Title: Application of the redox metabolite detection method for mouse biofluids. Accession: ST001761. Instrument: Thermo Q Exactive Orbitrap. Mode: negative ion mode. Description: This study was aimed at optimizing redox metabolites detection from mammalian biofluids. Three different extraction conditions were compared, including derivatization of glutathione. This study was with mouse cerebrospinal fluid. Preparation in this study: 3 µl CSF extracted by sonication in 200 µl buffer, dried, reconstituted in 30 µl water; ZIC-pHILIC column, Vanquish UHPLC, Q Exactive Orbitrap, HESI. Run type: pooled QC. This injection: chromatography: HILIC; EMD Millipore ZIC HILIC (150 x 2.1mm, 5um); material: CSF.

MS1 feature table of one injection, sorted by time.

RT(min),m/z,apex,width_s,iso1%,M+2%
4.84,278.983,3.4e4,6,-,-
4.86,277.009,3.1e5,33,-,-
4.86,312.172,8.6e4,40,-,-
4.87,164.072,3.9e5,21,-,-
4.87,217.020,1.7e5,39,-,-
4.87,270.042,1.3e5,24,-,-
4.87,114.020,7.9e4,25,-,-
4.87,258.094,5.3e4,6,-,-
4.87,394.759,5.2e4,8,-,-
4.87,257.872,4.8e4,10,-,-
4.87,231.995,4.3e4,7,-,-
4.87,305.212,4.1e4,9,-,-
4.87,258.018,3.6e4,6,-,-
4.87,532.946,3.3e4,9,-,-
4.89,144.111,7.7e4,18,-,-
4.89,174.002,6.9e4,18,-,-
4.89,316.040,5.5e4,12,-,-
4.89,294.180,5.5e4,6,-,-
4.89,116.960,4.9e4,9,-,-
4.89,229.011,4.5e4,7,-,-
4.89,269.212,2.9e4,6,-,-
4.89,311.296,2.8e4,4,-,-
4.92,111.020,2.4e5,21,-,-
4.92,177.092,2.3e5,75,-,-
4.92,133.087,6.8e4,6,-,-
4.92,152.035,5.6e4,6,-,-
4.92,149.010,4.5e4,6,-,-
4.92,259.970,4.3e4,12,-,-
4.92,277.029,4.0e4,12,-,-
4.92,243.985,3.8e4,6,-,-
4.94,271.035,4.2e4,9,-,-
4.94,163.062,8.8e4,13,-,-
4.94,727.999,8.3e4,21,-,-
4.94,155.108,8.1e4,15,-,-
4.94,235.121,4.9e4,15,-,-
4.94,555.021,4.6e4,15,-,-
4.94,258.007,4.1e4,7,-,-
4.94,224.083,3.8e4,7,-,-
4.94,321.019,3.1e4,10,-,-
4.94,306.967,2.8e4,6,-,-
4.94,87.996,2.5e4,6,-,-
4.97,103.040,2.2e5,43,-,-
4.97,158.127,9.5e4,259,-,-
4.97,92.022,6.8e4,42,-,-
4.97,126.020,4.9e4,15,-,-
4.97,171.066,4.8e4,10,-,-
4.97,202.987,4.8e4,16,-,-
4.97,137.967,4.6e4,16,-,-
4.97,122.968,4.5e4,10,-,-
4.97,135.057,3.0e4,6,-,-
4.97,629.149,3.0e4,6,-,-
4.97,257.935,2.6e4,3,-,-
4.97,277.144,2.3e4,4,-,-
4.99,154.087,8.7e4,13,-,-
4.99,234.969,7.5e4,20,-,-
4.99,418.942,5.0e4,54,-,-
4.99,102.056,5.0e4,12,-,-
4.99,266.151,4.4e4,10,-,-
4.99,394.916,3.9e4,4,-,-
4.99,257.955,3.9e4,6,-,-
4.99,327.180,3.7e4,10,-,-
4.99,339.327,3.5e4,4,-,-
4.99,210.002,3.3e4,9,-,-
4.99,353.974,3.1e4,12,-,-
4.99,309.280,2.8e4,3,-,-
4.99,337.205,2.8e4,6,-,-
4.99,298.047,2.6e4,4,-,-
5.01,297.153,1.1e5,43,23,-
5.02,137.036,6.3e4,30,-,-
5.02,96.985,4.5e4,10,-,-
5.02,350.110,4.0e4,6,-,-
5.02,297.244,3.5e4,19,-,-
5.02,137.025,3.3e4,6,-,-
5.02,133.014,3.0e4,7,-,-
5.02,305.979,2.8e4,7,-,-
5.02,151.994,2.6e4,6,-,-
5.04,96.977,1.7e5,70,-,-
5.04,286.919,8.5e4,28,-,-
5.04,242.221,8.3e4,10,-,-
5.04,143.071,7.9e4,16,-,-
5.04,245.078,6.9e4,7,-,-
5.04,414.088,6.1e4,18,-,-
5.04,239.140,4.1e4,5,-,-
5.04,245.030,4.0e4,6,-,-
5.04,173.010,3.9e4,6,-,-
5.04,117.056,3.7e4,7,-,-
5.04,424.967,3.6e4,4,-,-
5.04,258.921,2.9e4,4,-,-
5.04,295.885,2.7e4,3,-,-
5.07,74.991,9.9e4,34,-,-
5.07,274.007,5.3e4,4,-,-
5.07,145.051,4.9e4,19,-,-
5.07,721.161,3.8e4,7,-,-
5.07,490.412,3.7e4,9,-,-
5.07,454.318,2.4e4,7,-,-
5.09,101.061,2.1e5,275,-,-
5.09,213.186,7.4e4,178,-,-
5.09,185.118,3.4e4,6,-,-
5.09,262.153,2.4e4,3,-,-
5.12,86.000,3.0e4,6,-,-
5.14,309.280,2.3e4,6,-,-
5.14,98.743,4.2e5,6,-,-
5.14,154.963,4.0e5,6,-,-
5.14,87.883,3.8e5,6,-,-
5.14,230.981,3.7e5,3,-,-
5.14,398.957,3.2e5,3,-,-
5.14,244.973,3.0e5,3,-,-
5.14,233.981,2.9e5,3,-,-
5.14,151.981,2.5e5,6,-,-
5.14,531.944,2.4e5,3,-,-
5.14,277.976,2.0e5,3,-,-
5.14,277.996,1.9e5,4,-,-
5.14,120.999,1.9e5,6,-,-
5.14,594.979,1.8e5,3,-,-
5.14,171.015,1.8e5,6,-,-
5.14,261.973,1.6e5,3,-,-
5.14,201.992,1.5e5,10,-,-
5.14,417.951,1.4e5,3,-,-
5.14,372.957,1.2e5,3,-,-
5.14,164.989,1.2e5,6,-,-
5.14,292.965,1.2e5,3,-,-
5.14,139.985,1.2e5,10,-,-
5.14,162.002,1.2e5,10,-,-
5.14,228.979,1.1e5,4,-,-
5.14,112.986,1.0e5,6,-,-
5.14,123.986,1.0e5,6,-,-
5.14,154.996,1.0e5,6,-,-
5.14,225.997,1.0e5,3,-,-
5.14,232.993,9.9e4,4,-,-
5.14,259.963,9.4e4,7,-,-
5.14,151.994,9.1e4,6,-,-
5.14,214.987,9.0e4,6,-,-
5.14,365.976,9.0e4,6,-,-
5.14,289.037,8.8e4,4,-,-
5.14,168.046,7.6e4,12,-,-
5.14,587.997,7.5e4,6,-,-
5.14,256.974,7.4e4,4,-,-
5.14,593.981,7.3e4,6,-,-
5.14,124.987,7.1e4,4,-,-
5.14,169.087,7.1e4,10,-,-
5.14,301.011,7.0e4,4,-,-
5.14,381.982,6.4e4,3,-,-
5.14,350.009,6.2e4,5,-,-
5.14,425.990,5.9e4,6,-,-
5.14,226.008,5.6e4,4,-,-
5.14,584.977,5.5e4,6,-,-
5.14,278.984,5.2e4,6,-,-
5.14,197.977,5.2e4,15,-,-
5.14,131.035,4.8e4,7,-,-
5.14,372.970,4.7e4,6,-,-
5.14,662.126,4.7e4,5,-,-
5.14,241.145,4.6e4,4,-,-
5.14,294.180,4.4e4,6,-,-
5.14,223.134,4.2e4,18,-,-
5.14,217.035,3.6e4,6,-,-
5.17,171.103,1.3e5,254,-,-
5.17,145.014,7.0e4,27,-,-
5.17,225.186,5.5e4,24,-,-
5.17,305.212,2.5e4,36,-,-
5.19,299.044,5.4e4,4,-,-
5.19,100.040,4.8e4,6,-,-
5.19,160.062,4.7e4,14,-,-
5.19,91.040,4.4e4,21,-,-
5.19,93.001,4.4e4,15,-,-
5.19,472.942,4.3e4,15,-,-
5.19,185.118,3.8e4,6,-,-
5.19,335.017,3.5e4,7,-,-
5.19,159.066,3.0e4,17,-,-
5.22,139.989,2.3e5,8,-,-
5.22,154.963,7.2e4,8,-,-
5.22,84.009,6.9e4,36,-,-
5.22,154.087,5.7e4,17,-,-
5.22,161.046,4.5e4,9,-,-
5.22,141.092,4.2e4,17,-,-
5.22,166.041,3.7e4,21,-,-
5.22,107.050,3.6e4,16,-,-
5.22,149.010,3.5e4,15,-,-
5.24,171.139,3.9e5,287,12,-
5.24,151.040,1.6e5,94,-,-
5.24,124.004,8.1e4,41,-,-
5.24,122.025,4.8e4,7,-,-
5.24,185.082,4.6e4,9,-,-
5.24,116.035,4.1e4,17,-,-
5.24,221.182,3.0e4,11,-,-
5.24,262.153,2.7e4,8,-,-
5.24,277.144,2.7e4,9,-,-
5.24,588.989,2.5e4,6,-,-
5.24,263.041,2.4e4,5,-,-
5.27,155.108,5.1e4,36,-,-
5.27,149.097,4.6e4,17,-,-
5.27,187.098,3.9e4,11,-,-
5.27,315.083,3.8e4,5,-,-
5.27,111.045,3.6e4,7,-,-
5.27,169.098,3.3e4,12,-,-
5.27,269.213,3.1e4,9,-,-
5.27,130.015,2.8e4,9,-,-
5.27,532.945,2.7e4,7,-,-
5.27,199.098,2.7e4,8,-,-
5.29,113.024,4.6e4,11,-,-
5.29,96.009,3.8e4,6,-,-
